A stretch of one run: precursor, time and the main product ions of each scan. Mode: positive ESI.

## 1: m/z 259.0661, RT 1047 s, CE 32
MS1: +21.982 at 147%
245.0507(901); 231.0349(48); 227.0458(69); 219.8758(145); 218.8687(159); 215.0403(999); 213.0257(48); 201.8645(52); 201.0241(82); 197.0309(119); 185.0297(300); 183.0151(53); 167.0194(101); 67.9346(50)

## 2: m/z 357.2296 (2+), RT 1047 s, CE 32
348.7426(69); 348.2442(167); 314.9619(54); 308.9747(74); 296.9522(97); 293.1507(53); 290.9654(96); 279.1358(104); 278.9426(50); 258.9970(81); 256.0067(54); 236.2368(68); 220.8839(45); 218.8677(59); 202.8736(100); 184.0735(999); 180.9574(49); 162.9468(41); 124.9998(73); 104.1066(54); 93.0698(44); 86.0965(188)

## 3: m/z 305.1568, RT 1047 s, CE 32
305.1581(999); 290.9626(110); 276.8542(16); 242.9047(62); 234.8991(62); 232.8848(26); 230.8658(27); 221.8854(33); 220.8841(406); 219.8746(104); 218.8683(337); 217.8611(23); 216.8893(46); 203.8797(83); 202.8732(249); 201.8656(105); 184.8634(17); 102.9479(23); 84.9377(26); 68.9426(17); 67.9350(88); 51.9402(53)

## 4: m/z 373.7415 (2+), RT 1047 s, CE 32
496.2473(46); 373.7416(61); 366.7354(79); 358.2301(143); 357.7307(389); 357.2371(209); 356.7216(74); 348.2485(55); 293.1521(44); 284.2661(54); 280.1410(76); 279.6385(45); 279.1353(127); 259.0012(130); 236.2368(69); 184.0734(999); 125.0003(59); 104.1074(50); 93.0695(45); 86.0965(136); 81.0700(42); 57.0699(47)

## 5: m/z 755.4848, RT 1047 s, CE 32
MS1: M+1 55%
697.5246(705); 638.4510(634); 514.4592(999); 184.0731(72); 146.9820(341); 104.1077(43); 86.0965(352)

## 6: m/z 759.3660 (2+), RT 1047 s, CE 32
920.8259(90); 918.8319(101); 916.8399(67); 755.8690(112); 740.4548(92); 700.5092(149); 699.5303(251); 698.5289(856); 641.4487(68); 640.4583(84); 639.4521(559); 613.8994(110); 612.8930(95); 600.8966(122); 599.8946(342); 598.8915(999); 598.6852(75); 597.9008(107); 596.8948(302); 584.9063(82); 576.4910(85); 516.4655(81); 515.4636(469); 514.4608(109); 453.9188(170); 440.9139(70); 439.9169(368); 437.9150(66); 435.9207(90); 405.8755(107); 397.9062(76); 303.8050(68); 291.8042(97); 266.9968(128); 184.0736(825); 146.9817(250)

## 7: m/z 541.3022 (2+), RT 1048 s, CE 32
682.5607(62); 521.5159(63); 520.5053(161); 502.4962(54); 451.7734(66); 451.2768(119); 450.7738(72); 399.2153(58); 382.0311(104); 381.0321(98); 370.7451(51); 370.2442(87); 369.7474(85); 322.0078(44); 282.2807(81); 279.9988(92); 279.0010(121); 265.2719(161); 264.2684(999); 252.2703(56); 237.9896(60); 236.9909(88); 218.9776(59); 200.9693(72); 176.9696(45); 160.9743(82); 145.0497(49); 127.0392(68); 97.0290(83); 91.0392(97); 85.0280(121)

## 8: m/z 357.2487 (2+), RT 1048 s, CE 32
348.7459(74); 348.2418(177); 347.7251(40); 346.9156(86); 314.9622(143); 310.9652(74); 309.9677(50); 308.9742(247); 296.9523(235); 290.9628(240); 286.1446(65); 279.1343(156); 278.9426(128); 272.9539(115); 260.9312(60); 259.0020(81); 256.0069(57); 236.2354(73); 230.8710(42); 220.8834(136); 218.8688(208); 203.8768(56); 202.8728(300); 184.0735(999); 180.9579(59); 135.1194(42); 124.9989(68); 104.1062(50); 100.1122(41); 93.0700(48); 86.0968(188); 82.9446(51); 80.9475(65); 62.9809(41); 62.9224(54)

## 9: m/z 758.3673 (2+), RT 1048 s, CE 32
917.8286(122); 916.8436(219); 755.8930(104); 700.4832(97); 699.5417(239); 698.5266(520); 697.5284(999); 640.4606(158); 639.4609(319); 638.4504(624); 613.8989(106); 612.9019(372); 599.8889(176); 598.8917(915); 596.8935(198); 594.8996(248); 585.8862(82); 584.9012(159); 582.8611(114); 574.4859(132); 538.8685(82); 516.4556(126); 515.4619(236); 514.4599(620); 453.9274(158); 439.9147(313); 437.9170(86); 435.9321(121); 405.8777(209); 397.9052(82); 372.7061(81); 331.8035(89); 303.8033(106); 291.8077(113); 184.0738(853); 146.9825(263)

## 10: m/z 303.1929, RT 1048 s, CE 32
288.9724(274); 275.8544(433); 274.9070(999); 274.8431(176); 271.1517(225); 271.0437(153); 260.8887(161); 257.8412(252); 256.8912(314); 244.8888(732); 240.9137(130); 232.8926(349); 230.8762(200); 219.8897(156); 218.8895(945); 217.8835(141); 216.8735(735); 214.9179(132); 214.8773(134); 202.8871(130); 201.8843(140); 200.8789(568); 199.8733(244); 186.8858(168); 185.8778(167); 139.8754(114); 90.9764(166); 80.9481(383); 68.0505(133); 67.9354(155); 51.9407(108)

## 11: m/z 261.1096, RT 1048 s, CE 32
247.0519(611); 220.8783(999); 219.8776(318); 218.8703(352); 217.0392(400); 202.8705(452); 84.9377(326); 74.0961(240); 67.9348(208); 51.9403(207)

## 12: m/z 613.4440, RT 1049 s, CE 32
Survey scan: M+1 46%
581.2392(591); 302.8168(701); 80.9481(999)

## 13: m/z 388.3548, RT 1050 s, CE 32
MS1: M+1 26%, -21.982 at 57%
388.3547(999); 356.7351(10); 184.0742(18); 123.0856(9); 113.9939(9); 99.0447(10); 89.0595(11); 86.0963(10); 82.9443(8); 80.9474(18)

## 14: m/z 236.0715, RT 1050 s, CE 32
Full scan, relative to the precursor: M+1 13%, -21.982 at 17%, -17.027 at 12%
225.9724(71); 222.9511(79); 222.0324(148); 221.9542(167); 208.0444(159); 207.9689(340); 194.0004(102); 190.0376(87); 189.9571(263); 176.0228(410); 175.9980(350); 174.0059(987); 155.9660(68); 147.9903(90); 146.0112(86); 144.9576(97); 130.9429(238); 127.9674(168); 125.9713(477); 121.9770(87); 119.9507(183); 118.9428(77); 117.9808(105); 117.9346(91); 108.9589(356); 107.9619(999); 106.9637(221); 106.9436(195); 105.0333(171); 101.9392(109); 89.9505(81); 83.9296(251); 82.9446(190); 80.9479(201); 75.9353(98); 51.9401(175)

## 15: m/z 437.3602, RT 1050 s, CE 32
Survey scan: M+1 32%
437.3613(999); 203.8812(6); 80.9481(8)

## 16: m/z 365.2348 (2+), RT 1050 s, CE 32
337.9357(114); 336.9313(999); 318.9202(194); 230.8671(44); 220.8836(160); 219.8692(45); 218.8683(402); 202.8737(245); 200.8574(44); 90.9766(58); 80.9481(82)

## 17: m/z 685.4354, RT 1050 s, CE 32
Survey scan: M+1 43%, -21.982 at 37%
685.4355(999); 240.2529(12); 184.0750(18); 80.9477(14)

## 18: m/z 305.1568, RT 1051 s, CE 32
305.1579(999); 290.9615(131); 277.8528(24); 242.9050(51); 236.8778(20); 234.8998(82); 232.8849(29); 230.8666(34); 221.8842(46); 220.8838(428); 219.8749(124); 218.8680(343); 217.8597(21); 216.8904(50); 203.8798(90); 202.8733(267); 201.8651(107); 200.8575(18); 102.9478(22); 84.9380(34); 67.9350(96); 51.9403(62)

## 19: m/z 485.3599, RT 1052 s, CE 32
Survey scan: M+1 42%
485.3639(999); 456.9285(21); 426.2371(52); 313.9592(39); 302.7973(26); 268.9625(26); 98.0013(22); 53.9259(31)

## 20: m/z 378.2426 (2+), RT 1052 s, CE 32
378.2475(58); 369.7390(365); 369.2375(999); 368.7406(132); 262.2527(144); 256.0030(304); 255.0061(41); 250.6152(86); 250.1216(54); 184.0735(392); 104.1071(42); 86.0964(102)

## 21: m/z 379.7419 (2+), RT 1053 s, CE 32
379.7419(72); 371.2379(168); 370.7366(521); 370.2340(92); 318.1733(49); 262.2529(61); 259.0014(107); 251.1245(44); 185.0776(43); 184.0735(999); 124.9999(48); 86.0964(158)

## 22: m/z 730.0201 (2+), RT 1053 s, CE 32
757.4773(66); 730.0196(305); 522.2646(142); 521.2653(169); 518.4941(95); 500.4828(86); 471.2766(91); 470.7766(50); 264.2687(46); 262.2532(62); 185.0769(41); 184.0735(999); 124.9999(55); 104.1070(124)

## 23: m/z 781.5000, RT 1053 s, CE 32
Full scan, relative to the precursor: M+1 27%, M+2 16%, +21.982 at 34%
723.5418(510); 664.4667(485); 540.4752(999); 184.0731(125); 146.9819(330); 104.1074(46); 86.0965(310); 71.0729(42)

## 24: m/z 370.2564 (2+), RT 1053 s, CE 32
370.2512(515); 361.7513(58); 361.2522(186); 322.9498(80); 318.1704(59); 311.2942(670); 304.9401(69); 262.2528(138); 260.2359(46); 259.0023(92); 256.0009(100); 251.1213(80); 242.6271(43); 202.8727(44); 184.0734(999); 180.9571(58); 162.9452(49); 125.0007(56); 95.0848(47); 86.0965(178)

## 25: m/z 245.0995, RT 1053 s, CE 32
245.0966(999); 234.8974(61); 231.0348(136); 226.9638(77); 222.8855(38); 220.8842(262); 219.8725(74); 218.8681(312); 217.8609(69); 216.9807(95); 215.0399(47); 213.1104(104); 212.9854(59); 210.9708(43); 203.8811(167); 202.9612(46); 202.8731(145); 201.8658(40); 201.0239(140); 199.0261(36); 199.0159(40); 198.9698(419); 185.8706(49); 184.9517(237); 182.9410(43); 178.9006(60); 152.9276(38); 151.9210(114); 106.0366(75); 105.0335(235); 102.9478(109); 90.9769(55); 84.9372(103); 67.9345(43); 62.0602(43); 51.9401(39)

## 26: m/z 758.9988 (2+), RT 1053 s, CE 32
796.4471(133); 795.4532(409); 794.4540(884); 793.4613(179); 777.4315(111); 776.4454(233); 724.5410(371); 723.5421(923); 718.3617(110); 717.3865(199); 700.4116(113); 699.4212(98); 665.4707(272); 664.4680(878); 613.8957(109); 599.8958(166); 598.8911(725); 596.8941(167); 576.4041(170); 541.4846(357); 540.4749(999); 523.2622(622); 522.2657(598); 521.2597(195); 500.4761(113); 470.7008(106); 463.1888(115); 439.9166(252); 405.8706(94); 294.9735(119); 276.9657(106); 264.2676(151); 262.2529(235); 259.0013(109); 184.0736(864); 146.9821(340)

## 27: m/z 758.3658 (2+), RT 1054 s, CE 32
916.8306(165); 794.4517(201); 793.4705(202); 792.4510(166); 791.4516(286); 773.4396(92); 724.5444(170); 723.5417(697); 698.4216(114); 665.4656(175); 664.4647(581); 612.9069(283); 599.8991(160); 598.8903(663); 596.8952(236); 594.8960(149); 575.4518(126); 574.4165(349); 541.4753(134); 540.4756(669); 522.2643(843); 521.2656(999); 463.1927(150); 462.1905(102); 439.9191(274); 435.9285(95); 405.8806(108); 399.2182(137); 374.7268(96); 273.9737(124); 264.2675(204); 262.2508(193); 259.0021(136); 258.0041(180); 184.0737(824); 146.9817(203)

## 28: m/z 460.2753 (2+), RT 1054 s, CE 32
520.5071(117); 399.2171(124); 398.2202(42); 382.0280(131); 381.0302(80); 339.2066(86); 322.0067(60); 282.2803(102); 279.9994(79); 279.0013(68); 265.2720(163); 264.2684(999); 252.2665(74); 237.9888(120); 236.9911(71); 219.9788(41); 201.9690(43); 177.9681(41); 176.9705(63); 145.0495(52); 127.0388(89); 97.0286(191); 91.0391(167); 85.0286(160); 73.0286(46)

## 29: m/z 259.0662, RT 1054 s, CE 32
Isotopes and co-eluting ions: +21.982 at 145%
245.0507(994); 231.0355(56); 227.0476(103); 219.8758(149); 218.8686(160); 215.0402(999); 201.8667(62); 201.0268(67); 197.0299(140); 185.0299(282); 183.0153(56); 167.0192(117); 67.9353(50); 51.9407(41)

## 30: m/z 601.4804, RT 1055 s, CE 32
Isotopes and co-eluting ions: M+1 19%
601.4760(999); 477.4799(18); 321.2396(410); 319.2238(19); 303.2333(56); 289.2401(19); 100.8840(17); 67.0541(17); 58.0884(18)

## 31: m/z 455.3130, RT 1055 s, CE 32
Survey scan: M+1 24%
455.3173(999); 411.8680(34); 375.2147(25); 302.7862(26); 215.8203(33); 203.8829(46); 202.0433(21)

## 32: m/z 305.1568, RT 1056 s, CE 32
305.1579(999); 290.9629(124); 277.8519(25); 272.9531(23); 242.9064(73); 236.8778(21); 234.8995(65); 232.8835(27); 230.8678(32); 221.8834(53); 220.8839(476); 219.8751(135); 218.8679(370); 217.8559(32); 216.8893(51); 203.8796(103); 202.8735(305); 201.8660(124); 185.8707(20); 184.8642(22); 102.9484(28); 84.9380(34); 67.9350(111); 51.9403(66)

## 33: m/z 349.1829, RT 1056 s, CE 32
349.1828(999); 320.9590(54); 302.9460(38); 302.7931(10); 272.9815(80); 218.8881(38); 216.8742(36); 201.8835(8); 200.8792(38); 139.0160(18); 82.9437(11)

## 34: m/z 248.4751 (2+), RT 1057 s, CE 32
289.9187(326); 236.4589(262); 235.0241(215); 234.0325(251); 233.1540(595); 229.4495(256); 227.9523(346); 227.4507(999); 220.4442(431); 220.0415(214); 217.0105(228); 216.0891(185); 216.0219(281); 189.0063(281); 188.0225(995); 163.0414(248); 161.0964(264); 159.0662(777); 147.9920(416); 146.9744(520); 127.2618(180); 99.0447(299); 90.9776(213)

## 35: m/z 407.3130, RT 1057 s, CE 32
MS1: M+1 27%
407.3138(999); 302.7797(7); 184.0757(10); 123.0614(6)

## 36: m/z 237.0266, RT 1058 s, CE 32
225.0758(79); 223.0634(999); 222.9545(179); 209.0294(144); 207.0697(208); 207.0314(77); 204.9985(114); 191.0187(197); 190.9841(49); 189.0054(90); 177.0915(46); 177.0040(96); 161.0098(99); 160.9770(64); 150.9888(134); 148.9730(119); 146.9939(51); 130.9982(69); 126.9690(74); 122.9739(75); 120.9574(102); 108.9593(929); 107.0505(124); 106.9599(58); 106.9438(438); 103.0743(50); 94.9425(91); 93.9357(72); 91.0567(52); 90.9766(68); 85.0636(52); 82.9440(99); 76.9320(117); 73.0463(147); 71.0495(267); 60.9377(58)

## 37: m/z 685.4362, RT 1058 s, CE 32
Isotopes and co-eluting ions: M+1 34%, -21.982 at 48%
685.4346(999); 301.0463(14); 263.2679(11); 234.9092(11); 184.0729(23); 112.1379(12)

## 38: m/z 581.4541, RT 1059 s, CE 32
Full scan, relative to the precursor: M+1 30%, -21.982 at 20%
581.4545(999); 302.2910(20); 302.2209(190); 295.1091(15); 293.0623(13); 268.9589(30); 263.1274(17); 253.0979(17); 57.0702(26)

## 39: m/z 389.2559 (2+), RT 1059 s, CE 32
496.2435(61); 389.2599(97); 380.7505(56); 373.7423(135); 364.7368(476); 364.2385(302); 363.7356(218); 293.1512(78); 287.1498(121); 286.6453(65); 286.1441(215); 259.0014(99); 250.2538(49); 184.0735(999); 125.0001(52); 86.0966(124)

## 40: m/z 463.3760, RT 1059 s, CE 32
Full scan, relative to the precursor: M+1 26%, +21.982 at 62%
453.8962(999); 419.8402(650); 184.0729(758); 104.1077(579)

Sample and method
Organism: Homo sapiens
MS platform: Thermo Q Exactive HF-X Orbitrap
Study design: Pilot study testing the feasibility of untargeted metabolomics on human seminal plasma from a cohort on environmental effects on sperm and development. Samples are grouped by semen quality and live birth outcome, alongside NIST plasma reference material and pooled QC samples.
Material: NIST SRM 1950 blood plasma
Run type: standard
Sample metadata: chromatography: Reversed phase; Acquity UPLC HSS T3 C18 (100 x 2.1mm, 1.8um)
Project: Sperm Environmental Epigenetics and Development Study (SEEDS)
